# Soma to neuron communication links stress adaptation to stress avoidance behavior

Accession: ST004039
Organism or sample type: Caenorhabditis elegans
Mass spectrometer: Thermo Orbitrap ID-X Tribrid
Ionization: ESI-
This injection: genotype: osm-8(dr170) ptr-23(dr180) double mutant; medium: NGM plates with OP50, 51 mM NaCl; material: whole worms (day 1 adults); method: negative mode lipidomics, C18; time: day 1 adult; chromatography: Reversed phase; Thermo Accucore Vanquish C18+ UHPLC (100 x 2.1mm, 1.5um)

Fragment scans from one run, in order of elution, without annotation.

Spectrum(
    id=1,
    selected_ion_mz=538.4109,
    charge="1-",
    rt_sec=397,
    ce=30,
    ions={99.009: 100}
)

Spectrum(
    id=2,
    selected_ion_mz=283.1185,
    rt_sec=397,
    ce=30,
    ions={282.252: 1, 283.197: 1, 283.264: 100}
)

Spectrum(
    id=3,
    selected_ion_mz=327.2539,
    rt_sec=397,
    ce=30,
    ions={59.014: 49, 79.043: 16, 113.060: 24, 241.823: 17, 309.241: 27, 327.258: 100}
)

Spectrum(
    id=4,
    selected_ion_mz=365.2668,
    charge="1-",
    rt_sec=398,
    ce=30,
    ions={52.063: 15, 52.912: 16, 59.014: 24, 79.106: 15, 224.019: 14, 283.264: 100}
)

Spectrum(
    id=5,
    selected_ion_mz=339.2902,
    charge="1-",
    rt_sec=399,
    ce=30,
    ions={90.073: 8, 102.894: 8, 122.943: 8, 339.287: 100}
)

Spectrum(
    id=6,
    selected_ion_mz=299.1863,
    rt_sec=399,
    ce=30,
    ions={57.035: 28, 59.014: 74, 87.009: 64, 198.242: 31, 299.189: 100}
)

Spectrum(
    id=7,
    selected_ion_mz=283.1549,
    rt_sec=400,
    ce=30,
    ions={283.197: 2, 283.264: 100, 283.347: 1}
)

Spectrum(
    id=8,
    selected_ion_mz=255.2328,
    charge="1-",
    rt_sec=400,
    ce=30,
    ions={87.009: 1, 255.233: 100}
)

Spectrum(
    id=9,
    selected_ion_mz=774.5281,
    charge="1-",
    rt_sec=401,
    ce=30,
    ions={140.012: 20, 171.103: 45, 178.026: 23, 192.060: 22, 236.749: 21, 281.247: 100, 291.197: 51, 295.229: 88, 309.208: 52, 566.321: 22}
)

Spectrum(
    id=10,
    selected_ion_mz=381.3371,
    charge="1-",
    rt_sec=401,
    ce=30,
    ions={59.014: 15, 128.837: 14, 173.027: 14, 173.090: 12, 381.341: 100}
)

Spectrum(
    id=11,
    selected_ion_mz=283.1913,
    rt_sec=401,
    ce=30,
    ions={283.155: 1, 283.198: 1, 283.264: 100}
)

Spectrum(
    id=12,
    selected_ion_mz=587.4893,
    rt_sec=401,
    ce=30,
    ions={91.967: 99, 98.120: 81, 167.971: 79, 232.160: 100, 264.248: 90}
)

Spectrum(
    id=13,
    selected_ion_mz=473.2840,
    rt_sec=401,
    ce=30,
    ions={57.035: 6, 59.014: 30, 87.009: 9, 143.071: 7, 473.283: 100}
)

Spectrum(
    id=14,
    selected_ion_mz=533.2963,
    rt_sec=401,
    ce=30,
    ions={59.014: 93, 97.066: 100, 204.869: 64, 221.235: 64}
)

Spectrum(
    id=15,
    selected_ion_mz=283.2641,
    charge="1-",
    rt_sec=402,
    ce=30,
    ions={83.050: 1, 283.264: 100}
)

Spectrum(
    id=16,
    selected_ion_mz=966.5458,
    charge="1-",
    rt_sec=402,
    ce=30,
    ions={141.017: 100, 211.079: 3, 301.217: 8}
)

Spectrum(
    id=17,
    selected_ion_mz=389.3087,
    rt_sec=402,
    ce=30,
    ions={59.014: 100, 68.480: 6, 71.840: 5, 74.293: 5, 101.539: 5, 103.905: 5}
)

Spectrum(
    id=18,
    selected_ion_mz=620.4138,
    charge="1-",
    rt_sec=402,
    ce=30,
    ions={99.009: 100, 146.029: 3, 181.012: 13, 279.173: 4, 282.169: 10, 620.416: 13}
)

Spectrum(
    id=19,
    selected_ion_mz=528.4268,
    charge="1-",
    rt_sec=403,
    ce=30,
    ions={59.014: 100, 90.098: 6, 110.899: 7, 182.222: 6}
)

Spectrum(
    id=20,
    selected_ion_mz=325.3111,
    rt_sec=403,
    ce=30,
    ions={281.214: 14, 325.312: 100}
)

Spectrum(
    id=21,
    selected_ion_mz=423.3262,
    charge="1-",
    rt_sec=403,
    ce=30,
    ions={53.902: 13, 81.061: 12, 82.877: 13, 87.873: 15, 90.016: 11, 117.849: 14, 185.035: 14, 423.324: 100}
)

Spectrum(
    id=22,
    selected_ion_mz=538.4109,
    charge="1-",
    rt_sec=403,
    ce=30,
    ions={99.009: 100}
)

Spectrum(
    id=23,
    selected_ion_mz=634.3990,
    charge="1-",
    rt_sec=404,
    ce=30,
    ions={99.009: 100, 169.943: 31}
)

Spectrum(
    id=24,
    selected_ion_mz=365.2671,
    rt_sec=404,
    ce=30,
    ions={52.358: 17, 59.014: 25, 89.601: 13, 100.269: 15, 200.480: 13, 283.265: 100}
)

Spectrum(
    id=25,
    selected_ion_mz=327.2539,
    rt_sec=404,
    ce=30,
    ions={56.038: 19, 59.014: 45, 99.046: 21, 129.845: 19, 297.875: 24, 327.257: 100}
)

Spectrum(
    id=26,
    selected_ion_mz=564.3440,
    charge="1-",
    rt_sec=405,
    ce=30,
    ions={99.009: 3, 564.344: 100}
)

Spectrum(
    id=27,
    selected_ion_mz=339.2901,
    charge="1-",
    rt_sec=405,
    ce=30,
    ions={74.897: 8, 87.009: 8, 91.047: 9, 153.818: 7, 175.158: 8, 339.287: 100}
)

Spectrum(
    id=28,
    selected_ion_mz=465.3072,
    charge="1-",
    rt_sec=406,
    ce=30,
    ions={59.014: 100, 201.037: 28, 405.289: 36}
)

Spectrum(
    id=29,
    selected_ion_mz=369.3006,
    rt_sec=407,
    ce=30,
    ions={59.014: 67, 99.046: 37, 369.296: 100}
)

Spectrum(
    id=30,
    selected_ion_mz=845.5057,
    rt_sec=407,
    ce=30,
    ions={267.233: 33, 295.228: 100, 296.233: 33, 771.537: 43, 780.740: 20}
)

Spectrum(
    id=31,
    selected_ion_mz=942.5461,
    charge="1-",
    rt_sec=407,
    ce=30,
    ions={141.017: 100, 144.311: 5, 144.326: 5, 159.458: 5, 176.118: 6}
)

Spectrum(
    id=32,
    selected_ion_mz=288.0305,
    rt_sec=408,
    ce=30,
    ions={59.014: 100, 185.963: 4, 203.972: 10, 227.973: 16, 228.981: 4}
)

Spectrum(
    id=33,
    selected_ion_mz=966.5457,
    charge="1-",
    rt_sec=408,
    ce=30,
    ions={105.024: 15, 112.188: 16, 140.672: 15, 141.017: 100, 301.219: 19}
)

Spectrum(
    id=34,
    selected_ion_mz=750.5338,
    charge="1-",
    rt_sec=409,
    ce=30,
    ions={158.144: 1, 296.715: 1, 436.388: 1, 750.534: 100}
)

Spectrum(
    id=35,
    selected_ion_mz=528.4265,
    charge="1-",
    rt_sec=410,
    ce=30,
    ions={59.014: 100, 164.802: 58, 188.077: 50, 356.277: 51}
)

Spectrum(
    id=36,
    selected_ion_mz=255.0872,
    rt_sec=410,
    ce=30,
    ions={74.996: 100}
)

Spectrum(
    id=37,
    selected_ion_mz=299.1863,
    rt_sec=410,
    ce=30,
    ions={59.014: 72, 74.944: 28, 87.009: 49, 97.032: 26, 97.067: 30, 217.004: 100, 299.189: 71}
)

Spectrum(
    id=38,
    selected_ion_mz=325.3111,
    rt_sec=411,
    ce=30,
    ions={50.050: 19, 127.041: 18, 281.248: 23, 325.314: 100}
)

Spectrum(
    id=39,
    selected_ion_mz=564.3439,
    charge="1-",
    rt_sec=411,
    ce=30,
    ions={61.988: 1, 504.215: 1, 564.344: 100}
)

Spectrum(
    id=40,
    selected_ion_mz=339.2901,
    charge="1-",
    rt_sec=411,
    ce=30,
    ions={89.091: 9, 214.772: 8, 339.285: 100}
)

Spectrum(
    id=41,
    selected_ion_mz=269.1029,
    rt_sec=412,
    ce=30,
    ions={126.073: 100}
)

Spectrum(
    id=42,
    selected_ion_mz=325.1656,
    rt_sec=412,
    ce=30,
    ions={325.166: 24, 325.237: 38, 325.273: 26, 325.315: 100}
)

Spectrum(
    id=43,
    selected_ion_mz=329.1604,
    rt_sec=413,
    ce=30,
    ions={59.014: 100, 87.009: 47, 143.071: 40, 156.155: 19, 329.163: 56}
)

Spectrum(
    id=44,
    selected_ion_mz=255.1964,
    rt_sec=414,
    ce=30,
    ions={173.046: 5, 255.197: 100}
)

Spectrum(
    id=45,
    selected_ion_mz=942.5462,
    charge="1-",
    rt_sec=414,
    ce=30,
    ions={115.118: 3, 141.017: 100}
)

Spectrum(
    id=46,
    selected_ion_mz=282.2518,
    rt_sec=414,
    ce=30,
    ions={96.911: 6, 119.901: 8, 160.197: 6, 211.060: 6, 213.848: 7, 240.857: 6, 282.252: 100}
)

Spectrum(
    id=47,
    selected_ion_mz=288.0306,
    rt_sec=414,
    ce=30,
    ions={59.014: 100, 185.962: 5, 203.973: 12, 227.973: 14, 228.980: 4}
)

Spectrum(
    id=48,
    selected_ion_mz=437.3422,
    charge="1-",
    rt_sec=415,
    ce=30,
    ions={54.760: 8, 56.236: 9, 87.061: 9, 97.066: 9, 437.343: 100}
)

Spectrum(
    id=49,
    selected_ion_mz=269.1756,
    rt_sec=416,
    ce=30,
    ions={196.100: 31, 269.176: 100}
)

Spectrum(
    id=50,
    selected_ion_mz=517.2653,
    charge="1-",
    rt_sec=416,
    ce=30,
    ions={59.014: 100, 99.046: 46, 113.061: 58, 318.151: 42, 479.891: 44}
)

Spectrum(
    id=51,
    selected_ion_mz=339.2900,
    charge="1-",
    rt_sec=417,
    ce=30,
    ions={59.014: 10, 59.982: 9, 87.009: 10, 152.143: 9, 293.279: 10, 339.285: 100}
)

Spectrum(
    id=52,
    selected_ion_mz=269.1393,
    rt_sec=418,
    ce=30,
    ions={225.114: 100}
)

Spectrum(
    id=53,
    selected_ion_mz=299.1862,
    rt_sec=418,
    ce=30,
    ions={50.046: 37, 59.014: 64, 82.051: 29, 87.009: 82, 217.004: 46, 299.189: 100}
)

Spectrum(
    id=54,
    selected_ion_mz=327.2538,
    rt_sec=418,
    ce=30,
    ions={57.035: 25, 59.014: 46, 134.828: 18, 151.108: 20, 327.256: 100}
)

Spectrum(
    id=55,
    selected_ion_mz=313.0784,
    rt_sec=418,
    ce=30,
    ions={59.014: 100, 74.926: 23, 87.009: 38, 90.054: 25, 91.022: 74, 236.282: 22}
)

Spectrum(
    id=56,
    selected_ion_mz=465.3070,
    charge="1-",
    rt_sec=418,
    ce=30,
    ions={54.029: 27, 59.014: 100, 121.029: 40, 207.081: 32, 383.352: 33, 405.286: 57}
)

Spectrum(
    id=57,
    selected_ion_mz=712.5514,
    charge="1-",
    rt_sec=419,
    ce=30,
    ions={86.629: 8, 111.408: 9, 712.550: 100}
)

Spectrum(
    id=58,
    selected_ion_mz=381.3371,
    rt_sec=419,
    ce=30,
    ions={113.630: 15, 179.887: 15, 198.280: 13, 233.656: 18, 332.333: 17, 342.527: 14, 381.341: 100}
)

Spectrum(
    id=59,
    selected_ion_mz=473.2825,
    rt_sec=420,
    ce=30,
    ions={57.035: 7, 59.014: 26, 87.009: 13, 185.203: 8, 321.257: 8, 473.282: 100}
)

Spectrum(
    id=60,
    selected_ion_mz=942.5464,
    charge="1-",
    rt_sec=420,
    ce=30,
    ions={141.017: 100, 277.217: 5}
)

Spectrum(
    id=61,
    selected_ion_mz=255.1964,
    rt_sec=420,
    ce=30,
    ions={87.009: 7, 255.197: 100}
)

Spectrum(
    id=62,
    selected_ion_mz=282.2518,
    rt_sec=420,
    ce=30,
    ions={72.907: 6, 78.021: 6, 83.051: 7, 239.165: 6, 282.252: 100}
)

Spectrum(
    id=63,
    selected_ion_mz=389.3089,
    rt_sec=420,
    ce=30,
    ions={53.778: 5, 59.014: 100, 72.113: 6, 75.421: 5, 87.009: 7, 110.805: 5}
)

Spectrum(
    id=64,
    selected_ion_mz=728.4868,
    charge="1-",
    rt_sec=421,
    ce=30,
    ions={110.985: 16, 275.205: 22, 277.218: 87, 279.232: 100, 301.218: 49, 303.233: 78, 305.249: 31}
)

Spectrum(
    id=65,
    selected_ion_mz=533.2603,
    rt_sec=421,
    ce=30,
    ions={59.014: 100, 97.066: 54, 169.090: 56, 178.027: 48, 380.019: 55}
)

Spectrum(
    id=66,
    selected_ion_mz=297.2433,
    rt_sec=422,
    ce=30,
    ions={129.894: 4, 297.244: 100}
)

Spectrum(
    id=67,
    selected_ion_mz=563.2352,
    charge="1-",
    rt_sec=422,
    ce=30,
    ions={87.009: 47, 208.754: 40, 269.988: 38, 362.693: 38, 503.213: 100}
)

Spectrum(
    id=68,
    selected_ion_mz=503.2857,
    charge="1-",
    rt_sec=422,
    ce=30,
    ions={59.014: 100, 113.061: 40, 118.143: 43, 211.899: 41, 224.917: 42}
)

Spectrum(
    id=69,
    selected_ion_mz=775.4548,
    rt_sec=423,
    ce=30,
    ions={208.217: 23, 232.113: 17, 265.219: 35, 266.220: 21, 279.234: 51, 301.216: 100, 393.977: 20, 447.177: 20}
)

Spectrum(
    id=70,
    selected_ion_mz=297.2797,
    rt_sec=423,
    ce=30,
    ions={253.218: 3, 297.281: 100}
)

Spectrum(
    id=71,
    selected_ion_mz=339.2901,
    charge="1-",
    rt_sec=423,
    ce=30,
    ions={57.106: 8, 61.017: 7, 67.521: 8, 68.486: 8, 79.414: 7, 83.336: 8, 339.285: 100}
)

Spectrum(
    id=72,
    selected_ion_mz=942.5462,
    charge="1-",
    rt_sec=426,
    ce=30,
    ions={141.017: 100, 301.218: 4}
)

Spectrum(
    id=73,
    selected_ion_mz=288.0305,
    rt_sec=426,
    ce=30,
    ions={59.014: 100, 185.963: 5, 203.973: 10, 227.973: 18, 228.981: 5}
)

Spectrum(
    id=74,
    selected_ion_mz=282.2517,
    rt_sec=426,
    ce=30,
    ions={54.997: 6, 83.050: 8, 166.063: 6, 282.252: 100}
)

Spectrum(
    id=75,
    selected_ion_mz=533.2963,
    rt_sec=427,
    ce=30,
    ions={58.670: 49, 58.922: 45, 59.014: 100, 62.864: 42, 79.810: 47, 86.008: 44}
)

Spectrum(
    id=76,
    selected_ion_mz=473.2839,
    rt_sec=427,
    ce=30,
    ions={59.014: 36, 87.009: 11, 245.029: 8, 409.955: 7, 473.283: 100}
)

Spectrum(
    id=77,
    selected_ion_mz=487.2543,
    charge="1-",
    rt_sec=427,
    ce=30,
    ions={55.518: 27, 59.014: 100, 62.172: 29, 97.066: 29, 142.248: 27}
)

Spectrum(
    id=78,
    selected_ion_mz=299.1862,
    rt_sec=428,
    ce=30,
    ions={57.034: 28, 59.014: 72, 73.030: 30, 87.009: 63, 99.046: 27, 113.062: 32, 180.976: 30, 217.003: 48, 299.189: 100}
)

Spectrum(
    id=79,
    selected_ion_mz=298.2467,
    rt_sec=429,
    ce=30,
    ions={217.002: 40, 298.246: 100}
)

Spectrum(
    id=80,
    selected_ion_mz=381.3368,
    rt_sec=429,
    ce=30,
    ions={63.086: 13, 98.386: 11, 142.117: 13, 259.394: 11, 381.340: 100}
)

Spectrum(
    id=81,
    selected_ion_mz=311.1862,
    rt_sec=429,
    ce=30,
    ions={223.206: 100}
)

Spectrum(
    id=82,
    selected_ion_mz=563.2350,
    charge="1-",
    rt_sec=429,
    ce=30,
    ions={503.215: 100, 504.216: 8}
)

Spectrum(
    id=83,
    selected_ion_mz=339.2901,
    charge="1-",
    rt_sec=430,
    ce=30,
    ions={59.014: 99, 84.006: 87, 106.067: 85, 209.032: 84, 273.793: 100}
)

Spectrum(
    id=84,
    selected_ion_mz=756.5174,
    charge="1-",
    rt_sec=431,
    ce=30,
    ions={80.053: 38, 102.075: 41, 198.076: 43, 291.198: 72, 295.227: 50, 303.235: 100, 309.206: 94, 464.319: 42, 708.002: 40, 756.511: 93}
)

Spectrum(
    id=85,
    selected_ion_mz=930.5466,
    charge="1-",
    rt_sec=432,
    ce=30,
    ions={141.017: 100, 153.594: 11, 245.028: 14, 346.977: 13}
)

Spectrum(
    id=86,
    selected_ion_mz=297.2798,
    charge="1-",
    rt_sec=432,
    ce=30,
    ions={95.048: 2, 297.281: 100}
)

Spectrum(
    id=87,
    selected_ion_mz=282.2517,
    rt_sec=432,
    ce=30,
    ions={56.365: 7, 135.110: 6, 174.558: 7, 253.619: 6, 282.252: 100}
)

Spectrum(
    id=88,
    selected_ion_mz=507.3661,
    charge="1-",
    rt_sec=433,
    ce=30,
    ions={59.014: 100, 87.009: 18, 383.353: 47, 425.365: 99, 507.369: 38}
)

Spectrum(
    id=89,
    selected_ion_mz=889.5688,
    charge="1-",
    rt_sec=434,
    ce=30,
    ions={168.043: 12, 257.228: 9, 258.232: 12, 301.219: 30, 302.221: 40, 303.231: 79, 304.236: 100, 305.240: 50, 306.241: 11, 815.531: 22}
)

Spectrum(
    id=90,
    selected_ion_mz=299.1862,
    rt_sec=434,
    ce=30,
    ions={57.035: 50, 59.014: 98, 87.009: 43, 96.875: 32, 217.004: 53, 246.807: 31, 281.214: 31, 299.188: 100}
)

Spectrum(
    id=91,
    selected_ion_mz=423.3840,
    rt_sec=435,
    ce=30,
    ions={100.982: 5, 321.306: 5, 326.689: 6, 335.042: 5, 376.400: 5, 423.385: 100}
)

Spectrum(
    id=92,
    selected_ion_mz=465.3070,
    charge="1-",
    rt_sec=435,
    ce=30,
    ions={59.014: 51, 300.118: 14, 383.353: 100, 433.439: 16, 457.728: 16}
)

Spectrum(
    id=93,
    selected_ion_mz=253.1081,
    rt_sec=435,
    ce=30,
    ions={98.082: 14, 127.077: 16, 171.103: 19, 209.155: 100}
)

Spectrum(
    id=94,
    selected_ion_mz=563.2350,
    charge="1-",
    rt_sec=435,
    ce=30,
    ions={503.214: 100, 504.216: 10}
)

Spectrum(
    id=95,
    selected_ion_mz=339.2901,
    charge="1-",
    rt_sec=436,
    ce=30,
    ions={59.014: 10, 90.984: 7, 148.879: 8, 255.988: 7, 339.286: 100}
)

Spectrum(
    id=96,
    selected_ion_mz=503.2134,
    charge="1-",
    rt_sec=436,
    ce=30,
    ions={56.088: 6, 59.014: 14, 65.938: 6, 87.009: 6, 97.066: 9, 448.836: 6, 503.214: 100}
)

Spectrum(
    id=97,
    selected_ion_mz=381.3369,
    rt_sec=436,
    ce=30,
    ions={84.312: 10, 84.530: 11, 254.475: 11, 381.341: 100}
)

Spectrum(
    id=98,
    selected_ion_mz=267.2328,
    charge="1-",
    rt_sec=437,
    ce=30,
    ions={67.004: 5, 267.232: 100}
)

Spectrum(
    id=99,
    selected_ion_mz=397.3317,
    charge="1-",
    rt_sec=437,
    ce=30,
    ions={59.014: 46, 72.963: 47, 83.050: 100, 87.008: 47, 167.045: 37, 272.698: 40, 397.335: 83}
)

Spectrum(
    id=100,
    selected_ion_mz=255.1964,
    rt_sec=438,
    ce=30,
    ions={87.009: 8, 255.197: 100}
)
